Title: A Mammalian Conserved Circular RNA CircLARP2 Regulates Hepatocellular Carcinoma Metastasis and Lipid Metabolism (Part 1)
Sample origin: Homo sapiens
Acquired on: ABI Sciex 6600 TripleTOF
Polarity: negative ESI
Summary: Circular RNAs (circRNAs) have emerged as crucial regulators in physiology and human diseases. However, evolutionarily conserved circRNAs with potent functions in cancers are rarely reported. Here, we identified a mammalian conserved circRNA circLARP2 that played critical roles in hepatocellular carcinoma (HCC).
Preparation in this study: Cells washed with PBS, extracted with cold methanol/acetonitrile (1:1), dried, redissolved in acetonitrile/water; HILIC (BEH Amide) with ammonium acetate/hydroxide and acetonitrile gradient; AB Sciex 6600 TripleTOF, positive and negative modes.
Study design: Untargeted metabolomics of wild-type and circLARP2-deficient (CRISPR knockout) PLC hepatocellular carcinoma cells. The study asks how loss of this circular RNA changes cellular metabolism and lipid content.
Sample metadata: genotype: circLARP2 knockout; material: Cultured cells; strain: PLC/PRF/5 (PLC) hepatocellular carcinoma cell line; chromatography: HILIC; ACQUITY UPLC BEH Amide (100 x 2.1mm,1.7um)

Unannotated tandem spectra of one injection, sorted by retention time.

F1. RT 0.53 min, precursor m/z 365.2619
+++, over 20%: 283.2620. ++, 5 to 20%: 59.0149; 96.9635; 285.2378.

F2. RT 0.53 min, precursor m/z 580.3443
+++, over 20%: 580.3495; 365.3376; 283.2597. ++, 5 to 20%: 220.1406; 365.1979; 346.1776; 362.1646. +, up to 5%: 146.9614; 280.2689; 283.0469; 285.2449; 346.1541; 346.1881; 365.2274; 366.3400; 371.0454; 372.0611; 495.2657; 517.2436; 523.2786; 524.2626.

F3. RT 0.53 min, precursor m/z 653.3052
+++, over 20%: 653.2960. ++, 5 to 20%: 580.3428. +, up to 5%: 499.3580; 78.9566; 83.0512; 125.0974; 346.1829; 447.1288; 580.1871; 169.0893; 187.0926; 243.1162; 283.2620; 285.1144; 285.1381; 299.2482; 339.1781; 362.1753; 365.3429; 371.0481; 393.0452; 415.2202; 499.3329; 581.3417; 623.2864; 651.2181.

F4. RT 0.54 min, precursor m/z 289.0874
+++, over 20%: 270.0713; 112.9882; 68.9965; 271.0790; 93.0358. ++, 5 to 20%: 96.9607; 227.2051; 241.0716; 243.0698; 79.9560; 80.9631; 82.9551; 271.0559.

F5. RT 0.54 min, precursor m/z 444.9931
+++, over 20%: 371.0610; 59.0127. ++, 5 to 20%: 372.0577; 93.0344; 271.0744. +, up to 5%: 112.9867; 287.0794; 373.0531.

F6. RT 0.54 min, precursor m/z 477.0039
+++, over 20%: 371.0583.

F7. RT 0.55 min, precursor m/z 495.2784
+++, over 20%: 371.0555; 495.2741. ++, 5 to 20%: 372.0631; 96.9579.

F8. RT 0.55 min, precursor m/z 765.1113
+++, over 20%: 371.0610; 765.1041. +, up to 5%: 372.0604.

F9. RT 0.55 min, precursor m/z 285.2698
+++, over 20%: 283.2639. ++, 5 to 20%: 285.2681.

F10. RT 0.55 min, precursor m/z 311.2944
+++, over 20%: 311.2915; 283.2639; 285.2705. ++, 5 to 20%: 183.0133. +, up to 5%: 269.2153; 184.0183; 96.9593; 213.1438; 216.0378; 59.0116; 78.9590; 79.9560; 119.0492; 139.1123; 155.1095; 170.0056; 180.0260; 197.0207; 223.1967; 239.2360; 277.2210; 293.0622; 293.2884.

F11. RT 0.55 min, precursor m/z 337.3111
+++, over 20%: 337.3065; 311.2940; 255.2365; 311.1676. ++, 5 to 20%: 96.9607. +, up to 5%: 183.0114; 59.0105; 79.9560; 80.9618; 94.9771; 283.2710; 285.2681; 57.9756; 59.0181; 131.0264; 205.1599; 269.2130; 293.2090; 319.3029.

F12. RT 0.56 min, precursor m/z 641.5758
+++, over 20%: 283.2592; 255.2298. ++, 5 to 20%: 388.2537.

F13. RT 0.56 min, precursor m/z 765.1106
+++, over 20%: 371.0583; 765.1041. ++, 5 to 20%: 283.2592; 355.0620; 372.0658.

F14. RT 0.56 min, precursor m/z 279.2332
+++, over 20%: 279.2299; 96.9607. ++, 5 to 20%: 78.9603; 269.2570; 59.0181; 79.9548; 110.9824; 261.2203; 269.2017. +, up to 5%: 61.9830; 62.9626; 77.0393; 78.0366; 79.0453; 80.9593; 99.0766; 115.0227; 119.0478; 121.0337; 128.1171; 134.0368; 147.0107; 153.0932; 172.0142; 184.0166; 189.1198; 197.1471; 222.0940.

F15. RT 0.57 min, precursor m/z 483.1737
+++, over 20%: 483.1693; 59.0149. ++, 5 to 20%: 255.2300; 61.9897; 281.2386; 82.9513; 227.2011; 246.1290; 407.2442; 407.2612. +, up to 5%: 68.9989; 79.9536; 84.9468; 110.9765; 112.9778; 119.0493; 142.0864; 194.0422; 199.1627; 239.2296; 245.1226; 255.2390; 281.2646; 283.2594; 337.2835; 371.0450; 375.2277; 403.2050.

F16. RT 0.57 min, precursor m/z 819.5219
+++, over 20%: 819.5159; 745.5529; 773.5346; 61.9886. ++, 5 to 20%: 281.2434; 774.5432; 747.5071; 327.2385; 744.5596; 742.5365. +, up to 5%: 282.2528.

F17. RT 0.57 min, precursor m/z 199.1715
+++, over 20%: 199.1746; 68.9965; 79.9586; 135.0424.

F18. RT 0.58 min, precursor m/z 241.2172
+++, over 20%: 241.2202; 177.0914; 59.0214; 162.0580; 218.0916; 223.0331. ++, 5 to 20%: 61.9886; 68.9907; 76.9703; 79.9611; 121.0275; 148.0484; 148.0586; 149.0091; 157.1163; 169.1458; 170.0113; 184.0090; 192.1151; 217.0884; 225.0206.

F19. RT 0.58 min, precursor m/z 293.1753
+++, over 20%: 221.1548; 220.1466; 236.1038. ++, 5 to 20%: 192.1171.

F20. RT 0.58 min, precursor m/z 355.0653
+++, over 20%: 355.0623; 221.1527; 220.1466; 262.0294; 261.0227; 236.1038. ++, 5 to 20%: 197.0583; 192.1171. +, up to 5%: 79.9561; 205.1239; 283.2570.

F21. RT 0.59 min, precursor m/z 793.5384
+++, over 20%: 716.5134; 61.9897; 793.5342. ++, 5 to 20%: 790.5367; 253.2180; 770.5787; 717.5217. +, up to 5%: 719.5179.

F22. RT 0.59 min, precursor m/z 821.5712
+++, over 20%: 744.5554; 61.9874; 821.5763. ++, 5 to 20%: 818.5785; 281.2480; 745.5718; 747.5529. +, up to 5%: 742.5438.

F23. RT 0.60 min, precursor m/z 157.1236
+++, over 20%: 59.0127; 79.9611.

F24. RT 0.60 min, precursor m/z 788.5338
+++, over 20%: 788.5270; 714.5025; 327.2256; 766.5236. ++, 5 to 20%: 716.5397; 253.2158; 283.2356; 762.5063; 303.2327; 281.2480; 478.2983; 715.5170; 767.5315. +, up to 5%: 688.4896; 692.5031; 61.9874; 255.2321; 279.2368; 304.2343; 305.2547; 762.5451.

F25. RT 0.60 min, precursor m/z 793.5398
+++, over 20%: 61.9874; 716.5209; 793.5421. ++, 5 to 20%: 790.5446; 717.5104; 253.2269. +, up to 5%: 719.5330.

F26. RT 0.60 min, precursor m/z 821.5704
+++, over 20%: 61.9885; 821.5642. ++, 5 to 20%: 793.5461; 716.5322; 744.5592. +, up to 5%: 747.5682.

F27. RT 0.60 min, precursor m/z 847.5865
+++, over 20%: 770.5709; 847.5753; 61.9897. ++, 5 to 20%: 773.5812; 281.2574; 844.6202; 821.5441; 771.5815.

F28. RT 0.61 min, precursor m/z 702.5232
+++, over 20%: 702.5192; 700.5281; 253.2136; 281.2574. ++, 5 to 20%: 267.2318; 241.2179; 227.2074; 255.2412; 239.1992; 254.2253; 282.2528; 464.3244; 466.2885; 466.3249; 510.2870.

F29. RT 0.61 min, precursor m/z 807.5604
+++, over 20%: 61.9897; 730.5432; 730.5812. ++, 5 to 20%: 807.5485; 303.2352; 722.5063; 731.5309; 731.5804; 804.5525; 804.6242. +, up to 5%: 129.0603; 267.2294; 662.4672; 733.5276; 736.5371; 754.5538; 804.4847; 804.5087; 805.5651.

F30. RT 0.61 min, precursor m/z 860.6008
+++, over 20%: 129.0572; 860.6011; 768.5753. ++, 5 to 20%: 842.5554; 716.5248; 730.5812; 82.9552; 281.2433; 716.4947; 842.4534; 842.6083.

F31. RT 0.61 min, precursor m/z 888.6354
+++, over 20%: 129.0587; 860.5887. ++, 5 to 20%: 860.6341; 716.5248; 744.5671; 768.5636.

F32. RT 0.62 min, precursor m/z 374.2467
+++, over 20%: 374.2429. ++, 5 to 20%: 61.9875; 74.0243; 223.1800. +, up to 5%: 59.0116; 221.1714; 265.1501; 267.1697; 301.1663; 316.1723.

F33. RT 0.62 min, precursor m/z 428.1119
+++, over 20%: 61.9886. ++, 5 to 20%: 287.1367. +, up to 5%: 169.0982.

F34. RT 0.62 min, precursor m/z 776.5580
+++, over 20%: 702.5305; 772.5538; 776.5583; 327.2358. ++, 5 to 20%: 253.2113; 740.5161; 773.5344; 61.9841; 255.2254; 267.2318; 281.2386; 283.2380; 329.2368; 462.2889; 462.3161; 703.5214; 716.5060; 716.5323; 740.5007; 773.4875; 702.5900.

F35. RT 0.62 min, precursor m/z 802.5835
+++, over 20%: 728.5507; 776.5544; 702.5081; 702.5342; 702.5602; 253.2181. ++, 5 to 20%: 772.5070; 772.5382; 59.0116; 281.2433; 283.2451; 327.2180; 327.2358; 329.2342; 330.2625; 729.5485; 729.5712; 740.5390; 742.5325; 702.4745; 267.2202; 279.2274; 329.2495; 331.2566; 703.4991; 703.5214; 703.5438; 716.5248.

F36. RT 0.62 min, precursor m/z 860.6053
+++, over 20%: 129.0556; 860.6135. ++, 5 to 20%: 716.5097; 728.5582; 802.5967; 728.5051.

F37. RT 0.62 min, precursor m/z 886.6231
+++, over 20%: 129.0556; 886.6115; 860.5887; 716.5173. ++, 5 to 20%: 742.5325; 860.5393; 860.6588; 180.0336; 688.5524; 702.5379; 728.5507; 802.4893; 802.5609; 861.5783; 141.0081; 204.9790; 253.2181; 327.2231; 687.5720; 688.4824; 702.4969; 714.4764; 714.5252; 773.4719; 776.5779; 783.6461; 786.5556; 860.4816.

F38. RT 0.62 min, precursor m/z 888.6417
+++, over 20%: 129.0587; 716.5097. ++, 5 to 20%: 886.6282; 744.5517; 860.6011; 130.0632; 742.5363.

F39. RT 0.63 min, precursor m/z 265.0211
+++, over 20%: 129.0555; 96.9593; 61.9885; 68.9953; 112.9882; 79.9586; 180.0298. ++, 5 to 20%: 116.0693; 171.0424; 72.0788.

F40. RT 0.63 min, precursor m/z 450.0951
+++, over 20%: 287.1366; 61.9874. ++, 5 to 20%: 169.0945; 243.0085; 114.0361; 149.0622; 199.0119; 82.9551; 117.9586; 259.0400; 84.9559; 156.0261; 156.9894; 174.0528; 215.0827; 253.2180; 255.1087; 365.1060; 371.0611; 450.0953.

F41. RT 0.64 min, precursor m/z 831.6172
+++, over 20%: 687.5386; 831.6152; 129.0539. ++, 5 to 20%: 688.5375.

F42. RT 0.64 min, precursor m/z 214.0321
+++, over 20%: 61.9896. ++, 5 to 20%: 79.9573.

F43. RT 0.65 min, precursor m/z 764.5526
+++, over 20%: 764.5563; 61.9874; 687.5460. ++, 5 to 20%: 688.5338; 303.2327. +, up to 5%: 690.5410; 744.5630.

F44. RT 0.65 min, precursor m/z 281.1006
+++, over 20%: 129.0604. ++, 5 to 20%: 79.9636; 61.9930; 96.9594; 112.9868; 151.0383. +, up to 5%: 68.9919; 79.9536; 80.9606; 116.0694; 153.0585; 196.0104; 199.1707.

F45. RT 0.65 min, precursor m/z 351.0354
+++, over 20%: 351.0335; 129.0572; 255.2346. ++, 5 to 20%: 96.9594; 281.2458; 287.0797; 61.9864; 79.9561; 286.0593. +, up to 5%: 59.0117; 116.0709; 119.0463; 151.0383; 271.2297; 286.0688.

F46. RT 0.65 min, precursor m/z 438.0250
+++, over 20%: 353.0450. ++, 5 to 20%: 375.0318; 354.0464. +, up to 5%: 93.0359; 273.0888.

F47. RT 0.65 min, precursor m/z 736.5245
+++, over 20%: 716.5251; 61.9875; 736.5146; 659.5161. ++, 5 to 20%: 687.5429; 281.2505; 253.2204; 717.5185; 685.5363; 686.5190; 662.4748; 662.4965; 255.2301; 227.2033; 660.5233. +, up to 5%: 254.2187; 303.2305; 452.2715; 480.3105; 662.5327; 687.5134.

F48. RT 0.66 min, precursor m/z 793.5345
+++, over 20%: 61.9864; 716.5214; 793.5348. ++, 5 to 20%: 790.5531; 253.2115; 717.5298; 790.5768; 719.5449; 744.5598.

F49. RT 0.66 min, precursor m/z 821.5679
+++, over 20%: 61.9864; 821.5608. ++, 5 to 20%: 716.5214; 793.5585; 744.5483; 747.5649.

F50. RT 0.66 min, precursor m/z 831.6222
+++, over 20%: 831.6118; 129.0556; 687.5502; 821.5608. ++, 5 to 20%: 821.5286; 822.5479. +, up to 5%: 61.9864; 688.5454; 716.5176; 757.5717; 659.5125; 716.5327; 744.5444; 744.5828; 746.5280; 747.5842; 771.5587; 771.5898; 793.5071; 793.5308; 793.5784.

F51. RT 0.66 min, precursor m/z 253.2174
+++, over 20%: 96.9608; 157.1199; 116.9309; 171.1400.
